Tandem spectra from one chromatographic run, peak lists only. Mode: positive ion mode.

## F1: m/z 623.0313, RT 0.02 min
Abundant [above 50% of base peak]: [540.0062, 623.0312]
Less abundant [15-50%]: [393.9702, 455.9855, 475.9934, 477.9900, 558.0143]
Low abundance [below 15%]: [125.9924, 269.9363, 274.9364, 287.9467, 289.9438, 290.9270, 309.9489, 331.9505, 333.9502, 351.9657, 352.9438, 353.9554, 373.9659, 391.9699, 395.9598, 413.9756, 415.9720, 457.9764, 478.9903, 541.0090, 559.0154]

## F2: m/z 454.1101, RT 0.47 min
Abundant [above 50% of base peak]: [454.1093]
Less abundant [15-50%]: [436.1028]
Low abundance [below 15%]: [125.9323, 135.0083, 169.9880, 203.0170, 203.0376, 223.9995, 226.0130, 276.0821, 281.0595, 328.0959, 332.0150, 348.0292, 362.0267, 388.0941, 394.0500, 394.0839, 395.0925, 396.1014, 406.0815, 408.0643, 423.0948, 424.0927, 425.1049, 426.1220, 437.0347, 437.1127]

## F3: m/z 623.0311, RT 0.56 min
Abundant [above 50% of base peak]: [540.0037, 623.0326]
Less abundant [15-50%]: [393.9707, 455.9828, 475.9900, 477.9884, 558.0162]
Low abundance [below 15%]: [247.9337, 269.9358, 287.0574, 289.9414, 290.9220, 291.9418, 292.9271, 329.9600, 331.9498, 333.9465, 351.9592, 373.9568, 391.9718, 413.9787, 415.9687, 416.9528, 436.1035, 454.1136, 539.8860, 540.9996, 602.0261]

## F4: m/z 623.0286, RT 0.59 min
Abundant [above 50% of base peak]: [477.9905, 540.0057, 623.0287]
Less abundant [15-50%]: [393.9712, 413.9784, 455.9837, 475.9837, 477.9498, 541.0076, 558.0111]
Low abundance [below 15%]: [204.9776, 267.9403, 287.9498, 289.9423, 291.9402, 331.9480, 351.9635, 352.9463, 353.9558, 354.9452, 373.9576, 414.9394, 415.9701, 454.1156, 457.9880, 495.9978, 539.9035, 559.0286]

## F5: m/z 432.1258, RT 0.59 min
Abundant [above 50% of base peak]: [148.0055, 231.1037]
Less abundant [15-50%]: [175.0757, 191.0721, 203.1015, 232.1045, 249.1105, 271.0793, 289.1044, 378.0963, 396.1157, 414.1236]
Low abundance [below 15%]: [145.0629, 161.0602, 163.0720, 171.0792, 185.0952, 185.1138, 188.0753, 190.0927, 212.9955, 225.9898, 227.0850, 263.1173, 267.1243, 322.0661, 360.0822, 361.0907]

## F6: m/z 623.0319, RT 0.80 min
Abundant [above 50% of base peak]: [540.0055, 623.0332]
Less abundant [15-50%]: [393.9710, 413.9733, 455.9884, 475.9935, 477.9900, 558.0150]
Low abundance [below 15%]: [125.9928, 204.9735, 247.9296, 267.9421, 269.9337, 287.9487, 289.9435, 290.9197, 291.9369, 329.9475, 331.9502, 333.9500, 351.9566, 353.9479, 391.9756, 395.9662, 415.9720, 457.9803, 478.9824, 541.0121]

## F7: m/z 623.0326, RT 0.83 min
Abundant [above 50% of base peak]: [540.0072, 623.0334]
Less abundant [15-50%]: [393.9665, 455.9837, 475.9901, 477.9893, 558.0179]
Low abundance [below 15%]: [125.9941, 248.9822, 288.9301, 289.9431, 290.9261, 291.9316, 311.9492, 329.9544, 331.9584, 333.9559, 351.9559, 373.9720, 395.9711, 411.9754, 413.9771, 415.9301, 415.9698, 457.9743, 478.9653, 541.0056, 558.9896]

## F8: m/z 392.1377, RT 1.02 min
Abundant [above 50% of base peak]: [149.0242]
Less abundant [15-50%]: [150.0276, 161.0946, 175.0704, 189.0899, 231.0985]
Low abundance [below 15%]: [121.0581, 126.0232, 127.0205, 131.0886, 147.0639, 147.0813, 149.0972, 151.0285, 157.1000, 159.0769, 167.0275, 175.1126, 176.1156, 179.0749, 203.1042, 205.1237, 209.0758, 232.1120, 249.1065, 300.0686, 300.0950, 356.1132]

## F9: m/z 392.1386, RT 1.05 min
Abundant [above 50% of base peak]: [149.0225]
Less abundant [15-50%]: [157.0994, 161.1009, 175.0777, 185.0877, 189.0946, 203.1034, 231.0983, 249.1140]
Low abundance [below 15%]: [117.0694, 121.0437, 135.0850, 142.0789, 143.0825, 145.1032, 147.0824, 149.0781, 150.0294, 159.0719, 167.0335, 175.1032, 190.0939, 191.0693, 207.0676, 208.0274, 221.1141, 249.0915, 298.0707]

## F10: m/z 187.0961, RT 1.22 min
Abundant [above 50% of base peak]: [162.0563]
Less abundant [15-50%]: [116.0469, 144.0422]
Low abundance [below 15%]: [134.0593, 139.0575, 143.0803, 160.0629]

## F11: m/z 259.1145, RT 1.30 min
Abundant [above 50% of base peak]: [259.1163]
Low abundance [below 15%]: [115.0911, 130.0576, 130.0921, 133.0679, 144.9805, 195.1028]

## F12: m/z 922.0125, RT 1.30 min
Abundant [above 50% of base peak]: [922.0159]
Low abundance [below 15%]: [259.1071, 272.0824, 303.1474, 307.1101, 433.1258, 512.7874, 657.9937, 789.9477]

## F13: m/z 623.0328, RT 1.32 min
Abundant [above 50% of base peak]: [540.0064, 623.0336]
Less abundant [15-50%]: [393.9678, 413.9724, 455.9880, 475.9911, 477.9875, 558.0187]
Low abundance [below 15%]: [269.9356, 287.9462, 289.9429, 290.9299, 291.9384, 311.9520, 331.9557, 333.9462, 349.9674, 351.9628, 353.9513, 373.9612, 394.9759, 395.9637, 415.9713, 416.9617, 457.9805, 478.9870, 541.0074, 559.0092]

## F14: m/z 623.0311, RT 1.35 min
Abundant [above 50% of base peak]: [540.0046, 623.0321]
Less abundant [15-50%]: [393.9709, 413.9745, 415.9711, 455.9865, 475.9897, 477.9856, 541.0117, 558.0131]
Low abundance [below 15%]: [269.9356, 274.9323, 287.9465, 289.9439, 291.9383, 309.9529, 311.9510, 331.9518, 333.9529, 351.9565, 352.9451, 353.9519, 373.9629, 395.9638, 411.9847, 416.9668, 457.9888, 559.0259]

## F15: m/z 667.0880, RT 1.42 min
Abundant [above 50% of base peak]: [622.0288]
Less abundant [15-50%]: [623.0459]
Low abundance [below 15%]: [185.0502, 277.0786, 277.1502, 304.1254, 389.1328, 477.9578, 539.9887, 551.1292, 557.9885, 621.8336, 621.9172]

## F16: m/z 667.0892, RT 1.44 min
Abundant [above 50% of base peak]: [622.0270]
Less abundant [15-50%]: [623.0299]
Low abundance [below 15%]: [247.0930, 305.0407, 329.1190, 351.0530, 374.0472, 375.9450, 477.9817, 540.0001, 558.0110, 559.0322, 621.9337, 624.0311]

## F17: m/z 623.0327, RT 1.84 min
Abundant [above 50% of base peak]: [540.0078, 623.0320]
Less abundant [15-50%]: [393.9695, 413.9762, 415.9710, 455.9874, 475.9923, 477.9889, 558.0187]
Low abundance [below 15%]: [269.9304, 274.9328, 287.9466, 289.9428, 290.9236, 291.9344, 292.9224, 311.9465, 329.9586, 331.9544, 351.9582, 353.9571, 373.9650, 395.9666, 457.9804, 478.9908, 539.8907, 541.0049, 559.0226]

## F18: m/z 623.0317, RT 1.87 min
Abundant [above 50% of base peak]: [540.0067, 623.0332]
Less abundant [15-50%]: [393.9703, 413.9772, 415.9744, 455.9884, 475.9943, 477.9888, 558.0198]
Low abundance [below 15%]: [125.9935, 204.9728, 248.9811, 289.9447, 290.9254, 311.9498, 329.9612, 331.9531, 333.9515, 351.9585, 352.9482, 353.9530, 354.9394, 373.9641, 395.9675, 457.9779, 478.9950, 541.0047, 602.0270]

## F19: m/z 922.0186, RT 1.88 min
Abundant [above 50% of base peak]: [922.0135]
Low abundance [below 15%]: [294.0912, 298.1390, 334.0383, 458.0340, 832.5858, 908.1014]

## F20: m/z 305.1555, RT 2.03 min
Abundant [above 50% of base peak]: [305.1566]
Low abundance [below 15%]: [95.0930, 109.1022, 131.0651, 133.0974, 147.0755, 147.0992, 148.0067, 163.0391, 201.0658, 247.0542, 263.1274]

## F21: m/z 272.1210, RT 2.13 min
Abundant [above 50% of base peak]: [103.0748, 117.0934, 137.1072, 172.0880, 180.0707, 185.0547, 234.0821, 241.1368]
Less abundant [15-50%]: [111.1196, 209.9980]

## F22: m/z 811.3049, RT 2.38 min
Abundant [above 50% of base peak]: [170.0826, 188.0896]
Less abundant [15-50%]: [138.0552, 168.0683, 189.0921, 204.0777, 218.0662, 405.1475, 421.1377, 608.2206, 609.2401]
Low abundance [below 15%]: [96.0524, 110.0615, 126.0528, 128.0692, 170.0252, 219.0686, 236.0766, 325.1050, 340.0487, 340.0769, 358.0860, 385.1112, 387.1198, 422.1447, 423.1490, 437.1253, 609.1716]

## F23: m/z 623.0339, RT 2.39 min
Abundant [above 50% of base peak]: [540.0078, 623.0347]
Less abundant [15-50%]: [331.9545, 393.9712, 413.9754, 455.9867, 475.9939, 477.9878, 558.0156]
Low abundance [below 15%]: [125.9923, 289.9436, 290.9274, 291.9401, 292.9156, 311.9466, 329.9530, 333.9506, 351.9565, 353.9544, 371.9680, 373.9643, 391.9776, 414.9648, 415.9752, 457.9827, 478.9814, 539.9109, 541.0056]

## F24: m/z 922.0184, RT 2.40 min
Abundant [above 50% of base peak]: [922.0141]
Low abundance [below 15%]: [188.0935, 437.1064, 469.1497, 509.2281, 888.1649]

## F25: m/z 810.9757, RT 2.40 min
Abundant [above 50% of base peak]: [188.0916]
Less abundant [15-50%]: [138.0565, 168.0678, 170.0799, 218.0667, 421.1388, 608.2289]
Low abundance [below 15%]: [126.0547, 128.0706, 138.0100, 139.0307, 146.0804, 171.0851, 186.0823, 189.0959, 200.0487, 204.0858, 206.1036, 219.0661, 236.0578, 236.0816, 387.1407, 405.1495, 406.1386, 422.1536, 423.1617, 609.2354, 610.2336]

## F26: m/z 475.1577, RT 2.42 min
Abundant [above 50% of base peak]: [268.0829, 285.1076, 286.0880]
Less abundant [15-50%]: [269.0866, 287.0923]
Low abundance [below 15%]: [145.0604, 218.1187, 225.0666, 225.1060, 226.0935, 240.0897, 241.1052, 242.0992, 269.0556, 270.0997, 278.0618, 284.1182, 295.0893, 296.0670, 310.0950, 311.0842, 313.1071, 327.1053, 328.1223, 331.0043, 348.1059, 377.1240, 411.1285]

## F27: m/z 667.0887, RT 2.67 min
Abundant [above 50% of base peak]: [622.0314]
Less abundant [15-50%]: [623.0333, 623.3065]
Low abundance [below 15%]: [163.1180, 176.1028, 186.1101, 197.1199, 225.1573, 241.0692, 279.0879, 310.0995, 323.1504, 326.1046, 329.0972, 330.1206, 366.1771, 370.1250, 387.1566, 388.1423, 392.1488, 409.1139, 540.0167, 602.2942, 621.8857, 622.9766, 624.2765, 624.3253, 625.3044]

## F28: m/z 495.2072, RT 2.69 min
Abundant [above 50% of base peak]: [188.0714, 205.0989]
Less abundant [15-50%]: [159.0858, 306.1429]
Low abundance [below 15%]: [114.0614, 119.0775, 126.0197, 130.0669, 144.0948, 145.0562, 146.0621, 175.1153, 185.0836, 189.0789, 206.0506, 206.0958, 216.1087, 217.0912, 217.1179, 230.0884, 235.1230, 245.0891, 246.1030, 260.1378, 261.1403, 286.1191, 301.1321, 307.1382]

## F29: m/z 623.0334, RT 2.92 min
Abundant [above 50% of base peak]: [540.0057, 623.0292]
Less abundant [15-50%]: [331.9518, 393.9702, 455.9872, 475.9922, 477.9882, 558.0173]
Low abundance [below 15%]: [125.9920, 268.9861, 274.9291, 287.9452, 289.9434, 290.9287, 291.9370, 309.9557, 311.9478, 329.9543, 333.9424, 351.9611, 373.9631, 411.9808, 413.9738, 415.9666, 416.9648, 457.9849, 478.9948, 541.0073]

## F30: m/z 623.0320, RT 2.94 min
Abundant [above 50% of base peak]: [540.0054, 623.0273]
Less abundant [15-50%]: [393.9680, 455.9859, 475.9934, 477.9861, 558.0166]
Low abundance [below 15%]: [125.9877, 269.9331, 287.9479, 289.9451, 290.9288, 291.9323, 309.9577, 311.9502, 329.9510, 331.9560, 351.9612, 353.9568, 373.9681, 391.9681, 411.9786, 413.9751, 415.9699, 416.9511, 457.9781, 478.9910, 541.0043]

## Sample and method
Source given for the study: animalia
MS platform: maXis
Preparation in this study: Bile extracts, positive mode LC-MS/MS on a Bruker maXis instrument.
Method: positive mode LC-MS/MS, maXis
Material: bile
Data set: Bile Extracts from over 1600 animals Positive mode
